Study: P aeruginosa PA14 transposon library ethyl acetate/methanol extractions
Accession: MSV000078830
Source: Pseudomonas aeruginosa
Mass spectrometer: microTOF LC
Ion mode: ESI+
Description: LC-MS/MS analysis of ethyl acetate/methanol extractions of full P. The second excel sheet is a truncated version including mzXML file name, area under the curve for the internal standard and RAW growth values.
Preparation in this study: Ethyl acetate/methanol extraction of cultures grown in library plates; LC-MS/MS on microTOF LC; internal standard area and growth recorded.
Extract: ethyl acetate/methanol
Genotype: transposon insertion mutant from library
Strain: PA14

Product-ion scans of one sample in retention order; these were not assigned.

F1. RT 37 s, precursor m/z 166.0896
121.0848 9
120.0828 83
119.0777 2
108.0522 2
107.0540 3
105.0467 9
104.0591 5
103.0553 100
96.0516 3
95.0509 11
93.0702 6
91.0539 8
79.0545 4
77.0394 14

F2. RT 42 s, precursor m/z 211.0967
197.0705 15
196.0640 20
183.0914 19
182.0836 16
179.1198 10
168.0683 100
164.0527 8
162.1317 7
156.0778 7
152.0745 11
142.0581 8
118.0527 10
108.0853 11
81.0446 8

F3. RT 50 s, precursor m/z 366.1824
257.1891 12
251.1529 14
234.1177 12
229.1546 20
223.1545 13
204.1081 16
203.1027 100
183.1261 13
166.0652 16
136.0756 35
119.0522 17
110.0733 25
102.0558 19
93.0435 11

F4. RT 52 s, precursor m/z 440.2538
300.2331 12
245.1349 18
244.1314 100
230.1154 30
227.0999 16
215.1392 10
209.0867 10
204.1119 10
203.1042 14
197.1314 12
158.0990 9
147.0723 19
71.0673 9
70.0661 10

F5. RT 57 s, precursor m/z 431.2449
429.2601 8
249.0857 10
244.1309 17
235.0933 13
229.1554 12
217.1166 100
209.0864 16
199.1104 8
197.1329 8
187.1410 10
173.1229 8
171.1070 15
122.0682 9
86.0956 23

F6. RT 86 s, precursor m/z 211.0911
211.0882 100
197.0741 8
197.0042 5
196.0621 57
185.9225 6
184.0884 7
183.0922 36
182.0869 6
169.0789 6
168.0691 47
167.0622 8
157.0908 6
155.1555 8
142.0506 6

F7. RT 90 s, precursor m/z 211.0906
197.0675 16
196.0648 54
193.0823 9
183.0936 44
182.0818 11
181.0788 17
169.0707 10
168.0698 100
164.0937 10
154.0810 11
120.0487 11
117.0576 11
102.9721 14

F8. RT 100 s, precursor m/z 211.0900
211.0877 97
197.0645 21
196.0633 39
192.0651 6
184.0911 4
183.0945 23
181.0788 6
169.0713 12
168.9767 3
168.0679 100
144.0632 4
108.0456 3
107.0580 3
98.0584 3

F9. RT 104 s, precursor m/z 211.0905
211.0867 100
197.0661 7
196.0638 40
185.0979 2
184.0930 8
183.0925 41
182.0848 5
181.0854 6
169.0721 15
168.0692 100

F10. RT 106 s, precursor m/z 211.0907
211.0878 86
197.0658 8
196.0661 26
193.0801 3
184.0950 5
183.0919 27
182.0868 6
181.0715 4
169.0748 9
168.0689 100
167.0614 4
142.0530 2

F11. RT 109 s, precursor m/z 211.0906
205.0872 8
197.0681 7
196.0642 31
184.1017 5
183.0885 17
182.0971 6
170.0665 8
169.0728 22
168.0692 100
167.0625 6
155.0809 6
144.0860 6
140.0444 8
111.0743 5

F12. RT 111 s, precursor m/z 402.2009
373.1790 13
258.1403 16
236.1013 13
230.1516 17
215.1446 12
201.1249 18
200.1027 15
187.0725 47
160.0784 20
159.0765 100
138.1277 17
116.0718 44
84.0850 15
70.0676 14

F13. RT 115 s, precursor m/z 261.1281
188.1069 18
158.0963 10
155.0789 25
154.0734 28
147.0437 13
137.0793 15
136.0765 100
119.0519 16
114.0523 11
113.0715 10
108.0521 26
107.0506 64
98.0626 29
70.0660 29

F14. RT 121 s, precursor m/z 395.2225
363.1765 17
314.1742 12
266.1260 100
249.0982 23
221.1074 12
217.1160 21
209.0958 18
181.0985 12
168.0906 13
155.0935 60
120.0835 11
110.0735 66
98.0627 18
86.1000 16

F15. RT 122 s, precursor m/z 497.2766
382.1737 12
328.1675 12
317.1533 11
305.0343 12
295.1848 12
267.1269 12
231.1279 12
230.1131 100
226.0827 13
215.1391 16
213.0872 25
197.1242 12
155.0805 54
127.0864 18

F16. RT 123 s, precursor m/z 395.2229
346.1441 19
314.1668 17
267.1331 21
266.1255 100
250.1008 20
249.0991 59
245.1113 21
235.1196 32
217.1174 58
181.0970 19
156.0953 23
155.0938 95
110.0732 79
70.0671 26

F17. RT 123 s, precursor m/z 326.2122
322.1792 11
276.1760 11
229.1577 59
215.1379 22
213.1245 100
208.1124 16
190.0297 9
185.1639 25
184.1514 16
183.1485 74
172.0470 10
116.0723 50
86.0961 26
70.0670 29

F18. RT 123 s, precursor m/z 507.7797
474.2112 31
473.2299 14
363.1758 30
346.1537 14
345.1750 26
328.6827 15
315.1718 12
314.1711 70
266.1249 30
249.1031 11
246.1234 18
217.1184 100
191.0811 16
181.0993 13

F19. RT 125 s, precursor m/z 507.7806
474.2100 22
473.2241 14
363.1763 27
346.1538 20
345.1693 15
328.1830 14
314.1715 65
266.1243 28
237.1176 12
217.1187 100
208.1102 12
191.0798 16
155.0950 14
110.0727 17

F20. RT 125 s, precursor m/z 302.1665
261.1281 22
244.1262 51
233.1284 72
227.1035 22
197.1302 36
169.1353 100
155.0876 18
147.0783 15
143.0982 12
137.0735 20
136.0772 85
84.0453 18
72.0836 19
70.0655 49

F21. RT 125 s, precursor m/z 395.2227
363.1721 13
345.1644 15
267.1229 21
266.1226 100
249.1002 37
227.1019 15
218.1211 14
217.1193 66
199.1111 14
181.1043 16
155.0949 55
111.0776 14
110.0729 65
70.0662 12

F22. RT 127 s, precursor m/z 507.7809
491.2404 18
474.2112 37
473.2227 22
363.1787 62
346.1557 35
345.1690 28
328.1803 31
315.1742 16
314.1711 81
266.1241 44
237.1205 27
217.1190 100
155.0928 37
110.0725 18

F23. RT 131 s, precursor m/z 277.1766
264.2072 24
244.1281 32
227.1019 40
211.1461 100
197.1334 19
184.1529 35
183.1477 99
169.1365 54
165.1353 19
147.0777 32
130.0532 30
98.0609 17
84.0460 29
70.0673 42

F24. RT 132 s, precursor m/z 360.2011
294.1787 6
247.1126 20
231.1596 5
230.1589 12
229.1560 100
211.1381 6
201.1180 11
197.1245 5
183.1532 5
181.1012 11
112.0844 5
104.0547 12
86.0958 9
70.0676 8

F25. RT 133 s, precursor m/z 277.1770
244.1351 23
227.0999 43
211.1442 75
197.1334 16
184.1483 19
183.1490 100
169.1329 36
153.1377 24
147.0720 45
130.0501 36
87.0981 19
86.0972 32
84.0457 31
70.0680 29

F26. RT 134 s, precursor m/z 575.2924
429.2181 27
428.2131 90
360.1931 8
332.1709 8
331.1631 76
314.1357 16
245.1303 51
244.1277 8
226.1177 31
218.1359 12
217.1334 100
216.1003 17
198.1218 14
120.0806 24

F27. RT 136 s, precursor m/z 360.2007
263.1361 3
230.1592 14
229.1561 100
217.1381 5
201.1139 4
183.1513 6
181.0960 3
120.0796 3
104.0538 9
70.0680 11

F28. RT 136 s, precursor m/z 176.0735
174.0909 48
163.0584 5
160.0666 17
159.0699 100
158.0606 26
156.0382 4
144.0404 5
142.0583 6
134.0753 6
131.0664 5
130.0657 30
120.0451 4
92.0563 5
91.0561 6

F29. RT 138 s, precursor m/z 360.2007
230.1582 14
229.1558 100
201.1063 4
183.1503 6
104.0552 12
70.0671 15

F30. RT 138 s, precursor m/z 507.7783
474.2133 21
363.1803 19
346.1496 15
345.1637 17
314.1703 45
266.1264 12
237.1140 13
218.1210 12
217.1189 100
208.1097 22
195.1115 12
181.0979 18
155.0948 13
70.0658 26

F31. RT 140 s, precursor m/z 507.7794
491.2315 21
474.2197 16
446.2108 16
392.1707 20
363.1852 23
328.1654 34
314.1724 61
266.1270 24
237.1145 25
227.1192 27
217.1198 100
208.1076 19
181.0951 34
110.0723 22

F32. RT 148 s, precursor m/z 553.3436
440.2502 20
343.1988 13
326.1774 9
325.1879 21
309.1467 20
267.1344 8
230.1579 13
229.1558 100
212.1038 49
211.1453 18
195.0777 6
184.1085 7
183.1488 15
167.0823 8

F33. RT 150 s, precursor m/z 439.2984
328.2120 3
327.2116 13
326.2107 69
230.1604 9
229.1567 100
212.1474 2
211.1451 32
195.1135 5
184.1536 4
183.1509 33
126.0551 3
98.0613 4
86.0978 6
70.0677 7

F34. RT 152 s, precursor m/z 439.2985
327.2123 13
326.2091 100
230.1583 13
229.1561 96
212.1443 4
211.1457 54
195.1145 5
184.1513 5
183.1514 57
126.0565 5
116.0732 3
98.0614 7
86.0986 9
70.0680 14

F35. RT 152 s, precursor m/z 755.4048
527.2469 9
441.2553 16
440.2519 100
423.2218 8
413.2035 6
343.1991 7
316.1510 9
309.1499 6
230.1574 10
229.1566 99
213.1062 6
212.1054 77
184.1071 11
167.0828 7

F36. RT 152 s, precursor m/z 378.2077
309.1504 43
239.1389 24
229.1569 82
212.1035 100
203.0687 21
201.1185 20
195.0765 23
184.1094 43
183.1522 22
175.0712 32
167.0828 83
157.0645 33
86.0966 62
70.0687 24

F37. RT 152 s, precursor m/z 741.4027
741.3961 37
594.3207 18
513.2885 14
512.2883 54
484.2918 37
365.2211 26
337.2245 50
302.1508 14
252.1388 20
245.1286 19
230.1153 100
217.1353 27
183.1500 19
155.0820 39

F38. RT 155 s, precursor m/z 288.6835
269.2360 9
251.1476 28
224.1588 21
223.1554 81
206.1240 12
202.1046 12
193.0825 10
183.1451 12
178.1356 100
138.0605 14
116.0710 28
111.0710 10
110.0724 81
70.0633 13

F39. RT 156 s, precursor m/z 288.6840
259.1864 6
251.1538 38
236.1018 6
234.1259 14
224.1537 14
223.1557 86
206.1223 14
178.1344 86
136.0904 8
116.0724 13
111.0712 19
110.0725 100
107.0657 10
70.0671 18

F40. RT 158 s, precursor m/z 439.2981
327.2119 3
326.2083 14
324.2285 5
229.1559 21
212.1491 8
211.1462 100
184.1529 9
183.1508 92
126.0587 3
116.0729 13
98.0616 2
86.0982 10
70.0676 8

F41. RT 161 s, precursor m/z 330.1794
316.1668 24
298.1581 67
271.1628 23
270.1599 49
245.1326 28
227.1037 29
217.1373 57
183.1113 45
169.0953 100
152.0929 24
141.1031 87
120.0834 60
84.0458 37
70.0678 30

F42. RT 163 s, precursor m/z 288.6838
252.1511 5
251.1544 33
224.1586 18
223.1569 68
183.1491 7
179.1418 12
178.1341 81
159.0685 5
116.0733 18
110.0740 100
95.0605 7
86.0958 5
83.0636 7
70.0666 15

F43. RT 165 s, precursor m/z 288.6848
252.1620 5
251.1512 15
234.1237 7
224.1558 4
223.1567 50
206.1241 6
178.1346 57
116.0726 17
111.0764 6
110.0728 100
95.0602 9
83.0596 6
81.0447 4
70.0660 14

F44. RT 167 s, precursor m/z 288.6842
270.1844 10
251.1515 37
224.1644 13
223.1555 65
207.1374 9
206.1320 7
179.1370 11
178.1343 100
158.0510 7
125.1082 8
116.0729 61
110.0730 100
93.0496 11
70.0654 22

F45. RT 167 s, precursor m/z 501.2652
337.2196 25
285.1958 14
261.1241 28
245.1282 16
233.1291 13
230.1134 100
229.0978 29
217.1345 46
213.0864 19
204.1383 17
183.1497 17
155.0822 40
136.0777 18
70.0649 14

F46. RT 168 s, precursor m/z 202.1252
202.1253 61
200.1067 3
186.0817 4
175.0599 3
173.0807 3
163.0665 3
160.0723 23
159.0682 100
158.0571 7
131.0736 3
130.0720 3
120.0487 6
118.0666 3
117.0618 6

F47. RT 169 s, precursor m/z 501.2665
365.2182 23
337.2251 36
261.1212 16
245.1302 16
240.1685 18
233.1275 21
231.1144 20
230.1138 100
229.1005 17
213.0891 44
183.1501 37
155.0824 39
136.0776 18
70.0689 16

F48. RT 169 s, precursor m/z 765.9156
594.3231 12
531.2952 5
530.2988 19
376.2232 9
365.2171 9
337.2244 14
302.1524 13
261.1225 5
252.1356 10
245.1327 7
229.1553 100
183.1490 10
155.0822 24
127.0878 6

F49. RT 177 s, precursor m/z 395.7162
390.1798 10
302.1494 17
274.1607 13
261.1256 29
245.1333 24
233.1273 19
229.1550 19
218.1321 17
217.1352 100
155.0809 22
147.0392 11
136.0760 73
120.0822 14
70.0678 19

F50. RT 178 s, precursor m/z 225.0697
208.0552 9
207.0576 34
197.0650 5
196.0965 3
181.0774 2
180.0613 10
179.0607 100
178.0515 2
177.9575 2
171.0506 6
152.0494 5
95.0336 2

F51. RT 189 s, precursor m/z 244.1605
242.1489 29
217.1352 18
212.1021 17
211.1008 17
202.1158 19
201.0635 20
197.0795 28
184.0749 74
173.0700 24
172.0769 96
159.0667 100
158.0576 32
120.0417 18
118.0596 24

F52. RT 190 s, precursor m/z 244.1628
213.0782 18
210.0927 26
184.0721 50
176.0705 19
175.0655 25
173.0770 17
172.0742 98
170.0585 18
168.1686 19
163.0502 21
160.0732 18
159.0689 100
158.0591 40
147.0702 18

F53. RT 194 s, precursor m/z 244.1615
212.1134 48
188.0755 24
187.0542 25
176.0775 67
175.0617 75
172.0773 75
162.0551 25
160.0768 27
159.0695 100
158.0590 67
156.0779 40
147.0779 28
146.0625 55
132.0460 24

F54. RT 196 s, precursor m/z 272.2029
272.2007 100
270.1849 45
199.0982 9
186.0917 13
185.0793 10
184.0760 28
176.0789 9
175.0669 10
173.0891 7
172.0764 27
162.0587 9
159.0664 24
147.0730 10
83.0886 6

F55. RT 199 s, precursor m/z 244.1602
224.1032 9
213.0315 8
209.0775 8
201.0636 9
200.0952 9
198.0920 25
186.0591 14
185.0768 8
175.0634 28
172.0769 32
161.0702 9
160.0768 9
159.0679 100
158.0590 16

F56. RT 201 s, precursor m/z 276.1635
276.1602 15
274.1894 25
259.1549 13
258.1494 100
202.0884 18
188.0686 26
184.0759 12
176.0670 11
175.0612 67
162.0505 9
159.0674 11
158.0589 11
147.0716 26
146.0578 13

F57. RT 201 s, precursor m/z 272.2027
272.1995 100
270.1852 65
199.1070 6
188.0667 10
186.0802 16
185.0784 25
184.0741 40
175.0673 20
173.0868 8
172.0774 26
167.0626 6
162.0586 7
160.0848 8
159.0710 36

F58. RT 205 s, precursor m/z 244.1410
198.0895 16
184.0744 23
183.0680 25
176.0723 16
175.0630 20
172.0750 39
162.0534 21
160.0686 17
159.0677 100
158.0614 42
155.0761 19
146.0582 17
144.0402 14
130.0657 15

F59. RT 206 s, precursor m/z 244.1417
216.1025 27
199.0986 16
198.0919 18
197.0846 27
186.0847 20
184.0764 30
175.0646 45
174.0547 19
172.0779 49
162.0606 17
159.0678 100
158.0607 26
146.0606 18
130.0656 22

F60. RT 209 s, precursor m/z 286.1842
286.1802 100
270.1869 34
268.1697 20
240.1439 16
199.0913 14
198.0860 51
187.1063 10
186.0619 21
184.0758 37
183.0691 11
172.0730 32
160.0740 24
159.0655 65
158.0607 11

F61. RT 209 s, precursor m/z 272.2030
272.1995 100
270.1862 35
256.1735 10
199.0922 8
198.0919 9
187.0920 5
186.0918 9
185.0833 24
184.0769 23
172.0775 32
162.0586 7
160.0735 16
159.0676 34
146.0607 7

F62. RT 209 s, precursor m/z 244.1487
242.1569 15
200.0755 9
198.0919 14
185.0836 26
184.0779 51
175.0623 18
174.0589 15
172.0742 29
167.0708 8
162.0505 11
160.0699 21
159.0681 100
158.0589 23
120.0486 14

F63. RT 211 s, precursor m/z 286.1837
286.1819 100
270.1839 58
212.1113 13
207.0546 13
198.0892 53
186.0809 17
184.0766 43
183.0693 15
175.0627 28
172.0759 24
162.0519 20
160.0717 18
159.0719 45
158.0545 28

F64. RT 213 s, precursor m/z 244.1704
244.1708 100
242.1478 5
186.0580 5
185.0789 4
184.0760 17
183.0739 3
175.0635 7
173.0873 3
172.0777 32
168.0813 3
160.0732 6
159.0680 40
158.0588 4
145.0594 3

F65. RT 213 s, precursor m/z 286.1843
284.2052 14
270.1856 74
199.0944 24
198.0910 48
188.0697 29
186.0872 22
185.0829 24
184.0760 44
183.0686 12
172.0779 69
162.0564 23
160.0766 15
159.0692 100
158.0625 23

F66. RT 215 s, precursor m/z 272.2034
272.2013 100
270.1869 45
198.0923 8
188.0692 4
186.0889 5
185.0827 21
184.0761 31
179.8711 3
175.0682 5
174.0929 4
173.0789 4
172.0770 36
160.0735 8
159.0687 55

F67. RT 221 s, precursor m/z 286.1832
286.1824 100
284.2043 11
270.1852 50
198.0912 40
186.0895 14
185.0839 16
184.0750 49
183.0674 20
175.0648 19
172.0763 36
162.0541 19
160.0755 10
159.0689 75
158.0647 13

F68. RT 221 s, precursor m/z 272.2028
272.2015 100
270.1850 33
198.0903 2
188.0690 4
186.0888 13
185.0846 14
184.0760 30
175.0675 10
172.0758 20
168.0774 6
160.0725 3
159.0681 48
146.0635 4
130.0688 2

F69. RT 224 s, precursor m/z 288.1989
288.1962 100
286.1780 43
270.1854 26
198.0917 17
186.0850 9
184.0772 13
183.0682 7
176.0703 6
175.0633 11
172.0764 26
162.0542 8
160.0709 13
159.0691 42
158.0587 9

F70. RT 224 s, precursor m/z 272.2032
272.2010 100
270.1851 51
198.0969 4
186.0905 10
185.0815 14
184.0762 27
175.0659 4
172.0765 19
160.0729 6
159.0666 35
158.0606 5
146.0645 3
145.0552 4
130.0670 4

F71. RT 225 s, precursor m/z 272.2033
272.2016 100
270.1862 43
188.0678 2
186.0892 7
185.0819 15
184.0749 19
183.0722 2
175.0663 5
173.0810 7
172.0761 18
168.0827 6
160.0750 4
159.0691 36
146.0590 4

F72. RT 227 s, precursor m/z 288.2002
288.1965 69
286.1808 19
271.1901 15
270.1859 100
199.1004 5
198.0896 14
186.0877 7
184.0764 30
175.0632 11
172.0773 20
162.0529 8
160.0738 11
159.0682 48
158.0626 11

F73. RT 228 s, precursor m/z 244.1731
244.1703 100
242.1523 4
189.0733 1
188.0732 3
186.0888 3
185.0851 4
184.0771 11
175.0652 12
173.0804 9
172.0763 18
161.0761 2
160.0699 7
159.0695 58
158.0589 2

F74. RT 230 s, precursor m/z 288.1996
288.1962 100
286.1821 47
270.1843 10
199.0928 9
198.0913 29
188.0698 15
186.0852 16
184.0764 27
175.0628 18
173.0823 9
172.0783 10
162.0569 9
160.0733 11
159.0674 44

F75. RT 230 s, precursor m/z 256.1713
256.1680 12
212.1055 16
198.0925 100
188.0684 13
186.0586 19
185.0821 18
184.0771 76
183.0683 30
176.0697 11
175.0638 19
172.0768 33
162.0550 16
159.0686 27
146.0602 11

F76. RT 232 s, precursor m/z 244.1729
244.1711 100
242.1549 19
186.0886 3
185.0845 8
184.0761 26
175.0635 1
174.0798 1
173.0830 5
172.0765 19
168.0798 3
160.0729 4
159.0684 40
158.0604 2
146.0610 2

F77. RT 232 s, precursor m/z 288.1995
288.1967 100
286.1801 55
270.1807 5
268.1763 5
199.0987 9
198.0908 26
186.0878 7
185.0818 7
184.0761 17
175.0628 27
172.0768 13
162.0536 12
159.0688 27
146.0605 7

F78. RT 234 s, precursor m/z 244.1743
244.1711 100
242.1554 1
173.0832 4
172.0765 22
160.0739 7
159.0692 57
158.0598 2
130.0644 1

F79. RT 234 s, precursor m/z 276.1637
276.1607 31
274.1809 100
273.1988 11
202.0868 10
191.0579 6
189.0795 6
188.0732 22
176.0633 18
175.0644 95
172.0686 5
162.0614 7
159.0703 12
147.0635 10
146.0612 7

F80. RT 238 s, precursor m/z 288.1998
288.1976 100
286.1813 41
240.1365 7
199.0934 11
198.0909 29
188.0699 12
186.0846 11
185.0851 7
184.0772 25
175.0623 28
172.0762 15
162.0518 13
160.0693 8
159.0666 35

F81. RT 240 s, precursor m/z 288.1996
288.1955 100
286.1805 30
212.1043 4
198.0900 18
186.0844 8
185.0817 4
184.0760 14
183.0671 6
175.0635 23
172.0762 9
162.0553 11
159.0676 29
158.0591 4
146.0609 5

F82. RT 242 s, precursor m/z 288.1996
288.1968 100
286.1818 34
212.1106 5
198.0935 10
188.0724 9
186.0861 8
185.0819 6
184.0744 13
183.0650 5
175.0650 21
172.0770 7
162.0571 9
159.0695 27
146.0604 6

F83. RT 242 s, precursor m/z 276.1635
276.1631 38
274.1818 77
273.2017 7
202.0850 20
189.0764 6
188.0690 20
176.0658 10
175.0632 100
172.0753 5
160.0710 8
159.0710 12
147.0683 12
146.0624 12
132.0458 4

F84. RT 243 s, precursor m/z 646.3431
444.2057 4
409.1651 7
408.3000 4
403.6892 4
371.1609 5
287.1795 4
261.1660 27
260.1672 100
259.1447 4
258.1544 11
244.1708 4
186.0875 4
168.0112 5
146.0591 5

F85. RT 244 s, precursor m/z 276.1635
276.1620 25
274.1818 56
202.0874 20
188.0727 16
186.0909 7
178.0510 8
176.0673 11
175.0634 100
172.0782 7
160.0635 6
159.0687 20
158.0574 6
147.0691 12
146.0589 12

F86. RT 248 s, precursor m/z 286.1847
286.1807 100
212.1053 17
199.0948 11
198.0908 65
188.0692 11
185.0821 14
184.0753 65
183.0676 22
175.0629 23
172.0763 26
162.0548 15
160.0693 11
159.0693 54
158.0594 23

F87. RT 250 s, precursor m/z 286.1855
226.1259 10
212.1087 16
199.0946 16
198.0910 100
188.0706 14
185.0826 21
184.0764 80
183.0676 22
175.0631 33
174.0536 11
172.0763 39
162.0552 18
159.0686 70
158.0616 19

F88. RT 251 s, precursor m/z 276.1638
276.1606 12
274.1826 100
273.2046 11
202.0863 11
189.0761 5
188.0700 12
186.0913 6
176.0676 10
175.0631 63
162.0563 6
160.0708 8
159.0678 16
147.0700 12
146.0602 10

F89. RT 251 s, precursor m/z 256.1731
256.1702 48
202.0898 10
201.0805 9
200.0685 15
188.0699 22
186.0577 100
185.0817 38
184.0759 81
175.0626 82
173.0851 13
172.0795 31
168.0843 13
159.0671 67
147.0700 11

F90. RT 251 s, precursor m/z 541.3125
395.2420 5
344.3896 7
288.2053 5
287.1730 5
286.1768 38
284.1919 12
273.2052 15
272.2001 72
271.1896 25
270.1838 100
263.0994 5
258.1908 5
188.0749 7
159.0698 6

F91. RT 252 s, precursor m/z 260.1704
260.1673 100
258.1831 7
202.0852 2
189.0780 2
188.0708 9
186.0549 5
176.0669 7
175.0645 62
172.0761 3
159.0682 5
147.0687 12
146.0606 9
133.0535 2
130.0674 1
